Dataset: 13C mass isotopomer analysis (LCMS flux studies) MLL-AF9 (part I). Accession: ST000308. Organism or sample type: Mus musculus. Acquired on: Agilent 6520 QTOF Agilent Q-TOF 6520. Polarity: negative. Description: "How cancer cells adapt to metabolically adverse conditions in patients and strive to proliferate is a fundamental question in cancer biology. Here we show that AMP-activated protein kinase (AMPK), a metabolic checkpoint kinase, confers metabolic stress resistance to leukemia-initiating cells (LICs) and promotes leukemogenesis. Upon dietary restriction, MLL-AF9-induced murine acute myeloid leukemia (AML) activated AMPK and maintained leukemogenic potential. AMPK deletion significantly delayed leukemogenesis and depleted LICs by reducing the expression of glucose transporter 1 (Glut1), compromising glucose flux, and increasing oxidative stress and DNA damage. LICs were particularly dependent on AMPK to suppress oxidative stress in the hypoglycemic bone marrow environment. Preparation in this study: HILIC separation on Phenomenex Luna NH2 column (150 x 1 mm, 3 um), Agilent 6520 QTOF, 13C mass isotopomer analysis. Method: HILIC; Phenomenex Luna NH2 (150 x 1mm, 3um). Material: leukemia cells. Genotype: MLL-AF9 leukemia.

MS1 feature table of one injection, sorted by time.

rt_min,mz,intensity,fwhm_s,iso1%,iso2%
28.24,792.191,1.4e3,11,-,-
28.25,306.077,1.7e3,31,-,-
28.27,593.158,5.4e3,21,-,-
28.27,764.543,2.6e3,192,-,-
28.27,171.137,1.5e3,120,-,-
28.27,915.578,1.5e3,38,-,-
28.29,862.591,1.3e3,16,-,-
28.30,733.216,5.3e3,20,64,40
28.30,801.546,1.8e3,41,-,-
28.30,595.128,1.4e3,57,-,-
28.32,365.258,2.6e3,11,-,-
28.32,516.152,1.8e3,94,-,-
28.32,594.154,1.7e3,21,-,-
28.32,407.151,1.3e3,13,-,-
28.34,778.555,2.4e3,141,-,-
28.34,765.531,1.5e3,84,-,-
28.34,766.534,1.3e3,31,-,-
28.35,466.135,3.5e3,17,-,-
28.37,471.259,1.7e3,50,-,-
28.39,775.535,3.6e3,49,40,-
28.39,910.134,2.1e3,21,-,-
28.39,276.930,1.7e3,56,-,-
28.40,815.188,1.6e3,36,-,-
28.40,677.499,1.6e3,9,-,-
28.40,561.263,1.6e3,6,-,-
28.42,463.143,4.1e3,29,50,-
28.42,359.118,1.2e3,17,-,-
28.44,739.182,5.3e3,40,59,-
28.44,662.226,3.3e3,21,-,-
28.44,583.200,1.5e3,16,61,-
28.45,851.170,3.5e3,33,43,-
28.45,306.073,1.9e3,34,-,-
28.45,742.182,1.6e3,18,-,-
28.45,817.176,1.3e3,46,70,-
28.47,392.290,3.4e3,59,-,-
28.47,871.670,1.5e3,8,-,-
28.49,143.106,2.2e3,206,-,-
28.49,794.183,1.8e3,55,-,-
28.49,915.247,1.3e3,11,-,-
28.50,143.105,1.7e3,19,-,-
28.50,487.277,1.4e3,51,-,-
28.52,593.131,2.0e3,95,-,-
28.52,259.920,2.0e3,43,-,-
28.54,652.137,2.6e3,84,-,-
28.54,274.048,2.1e3,7,-,-
28.54,359.115,1.3e3,12,-,-
28.54,850.642,1.3e3,30,-,-
28.55,467.129,2.1e3,19,-,-
28.55,795.188,1.5e3,33,55,-
28.57,868.580,1.4e3,11,-,-
28.57,931.992,1.4e3,29,80,-
28.57,371.242,1.3e3,44,-,-
28.57,807.236,1.3e3,32,-,-
28.59,651.137,4.8e3,53,-,-
28.59,907.139,4.8e3,39,75,91
28.59,801.135,1.4e3,53,-,-
28.60,850.172,5.5e3,36,-,-
28.62,888.575,4.6e3,54,-,-
28.62,773.548,3.0e3,46,-,-
28.62,649.470,2.3e3,112,-,-
28.62,312.907,2.1e3,104,-,-
28.62,769.537,2.1e3,69,-,-
28.62,582.075,1.7e3,113,61,-
28.62,757.501,1.6e3,35,-,-
28.62,605.453,1.2e3,60,-,-
28.64,650.137,5.0e3,85,-,-
28.64,633.483,4.9e3,111,-,-
28.64,861.223,3.7e3,24,66,84
28.64,667.174,1.6e3,24,-,-
28.64,766.542,1.5e3,48,-,-
28.64,618.153,1.5e3,12,-,-
28.64,931.488,1.3e3,41,-,-
28.64,871.585,1.3e3,5,-,-
28.64,726.513,1.3e3,17,-,-
28.65,697.478,2.8e3,57,-,-
28.65,289.059,2.3e3,26,-,-
28.65,274.051,2.0e3,60,-,-
28.65,297.151,1.5e3,93,-,-
28.65,543.101,1.3e3,58,-,-
28.67,326.034,3.1e3,161,-,-
28.67,271.155,2.3e3,60,-,-
28.67,911.142,1.9e3,35,-,-
28.67,331.099,1.8e3,8,-,-
28.67,619.147,1.6e3,20,-,-
28.69,772.546,5.6e3,52,-,-
28.69,581.074,4.1e3,108,-,-
28.69,677.505,2.4e3,62,-,-
28.69,617.151,2.2e3,21,-,-
28.69,742.530,2.1e3,75,-,-
28.69,329.091,1.9e3,77,-,-
28.69,447.231,1.3e3,34,-,-
28.70,914.243,2.9e3,64,70,-
28.72,567.209,2.2e3,67,-,-
28.72,653.113,1.9e3,9,-,-
28.72,772.195,1.5e3,38,-,-
28.74,664.190,5.9e3,25,-,-
28.74,345.085,3.6e3,81,-,-
28.74,634.487,2.3e3,107,-,-
28.74,359.117,1.3e3,26,-,-
28.74,831.437,1.3e3,12,-,-
28.74,870.574,1.3e3,27,-,-
28.74,685.599,1.2e3,24,-,-
28.75,719.217,5.3e3,26,-,-
28.75,525.139,1.5e3,132,-,-
28.77,741.526,4.8e3,93,-,-
28.77,249.972,1.8e3,17,-,-
28.77,330.079,1.7e3,44,-,-
28.77,751.457,1.3e3,14,-,-
28.77,565.227,1.3e3,25,-,-
28.77,407.156,1.3e3,22,-,-
28.79,467.135,1.6e3,10,-,-
28.79,830.443,1.5e3,17,-,-
28.80,722.199,2.6e3,28,-,-
28.80,723.191,1.6e3,16,-,-
28.80,329.090,1.5e3,17,-,-
28.82,617.418,2.4e3,53,46,-
28.82,248.043,1.6e3,62,-,-
28.82,779.546,1.5e3,64,-,-
28.84,676.498,3.8e3,91,-,-
28.84,720.219,3.1e3,30,50,-
28.90,922.192,1.7e3,42,-,-
28.90,785.241,1.4e3,29,-,-
28.92,878.602,1.4e3,63,-,-
28.92,871.684,1.4e3,15,-,-
28.92,765.547,1.2e3,52,-,-
28.94,643.433,1.4e3,84,-,-
28.94,129.091,1.3e3,45,-,-
28.95,673.249,2.9e3,29,60,32
28.95,400.053,2.0e3,51,-,-
28.95,176.044,1.3e3,69,-,-
28.97,417.320,5.5e3,20,-,-
28.97,119.034,2.7e3,221,-,-
28.97,921.190,2.1e3,48,-,-
28.97,850.643,1.3e3,65,-,-
28.99,837.549,4.4e3,60,-,-
28.99,923.189,2.0e3,54,-,-
28.99,261.056,1.9e3,86,-,-
29.00,855.275,4.0e3,28,51,26
29.00,840.565,2.4e3,46,-,-
29.00,618.422,1.3e3,16,-,-
29.02,733.217,1.6e3,49,64,-
29.02,711.461,1.3e3,59,-,-
29.04,59.014,3.5e3,89,-,-
29.04,1047.212,1.3e3,77,-,-
29.05,659.513,2.9e3,77,-,-
29.05,418.325,1.6e3,19,-,-
29.05,871.675,1.3e3,14,-,-
29.07,289.060,2.5e3,11,-,-
29.07,328.033,1.4e3,152,-,-
29.07,276.931,1.3e3,27,-,-
29.07,525.318,1.3e3,30,-,-
29.07,567.219,1.3e3,49,-,-
29.09,366.266,1.4e3,41,-,-
29.09,841.560,1.3e3,33,-,-
29.10,762.559,3.6e3,115,-,-
29.10,660.542,1.5e3,19,-,-
29.10,329.093,1.3e3,42,-,-
29.12,446.234,1.2e3,63,-,-
29.14,867.578,5.0e3,52,-,-
29.14,769.194,4.8e3,56,63,-
29.14,869.583,2.6e3,61,81,80
29.14,873.599,1.6e3,43,52,-
29.14,208.934,1.2e3,37,-,-
29.15,271.101,1.9e3,9,-,-
29.15,516.282,1.8e3,15,-,-
29.15,846.619,1.7e3,5,-,-
29.15,330.079,1.5e3,16,-,-
29.15,935.248,1.3e3,35,74,-
29.17,1027.196,5.5e3,53,-,-
29.17,1029.195,4.9e3,52,64,-
29.17,751.458,1.4e3,20,-,-
29.19,913.242,3.6e3,70,-,-
29.19,659.533,3.1e3,19,-,-
29.19,751.529,1.4e3,19,-,-
29.19,680.474,1.3e3,29,-,-
29.24,868.580,2.7e3,28,-,-
29.24,981.278,1.8e3,31,-,-
29.24,775.165,1.7e3,10,-,-
29.24,686.607,1.5e3,21,-,-
29.24,983.157,1.3e3,42,-,-
29.25,973.218,1.4e3,56,-,-
29.27,1028.197,4.8e3,49,-,-
29.27,766.548,1.5e3,17,-,-
29.27,983.277,1.3e3,36,-,-
29.27,407.153,1.3e3,19,-,-
29.29,981.153,1.3e3,32,-,-
29.30,771.199,4.4e3,57,-,-
29.30,423.088,1.6e3,29,-,-
29.30,197.806,1.6e3,74,-,-
29.32,972.228,2.0e3,48,-,-
29.32,763.562,2.0e3,108,-,-
29.32,171.137,1.5e3,31,-,-
29.34,871.681,1.4e3,28,57,-
29.35,441.257,3.0e3,12,-,-
29.35,772.202,2.5e3,49,-,-
29.35,846.583,1.6e3,6,-,-
29.39,775.153,2.0e3,116,-,-
29.44,766.541,1.5e3,6,-,-
29.44,892.606,1.3e3,10,-,-
29.45,846.515,2.0e3,4,-,-
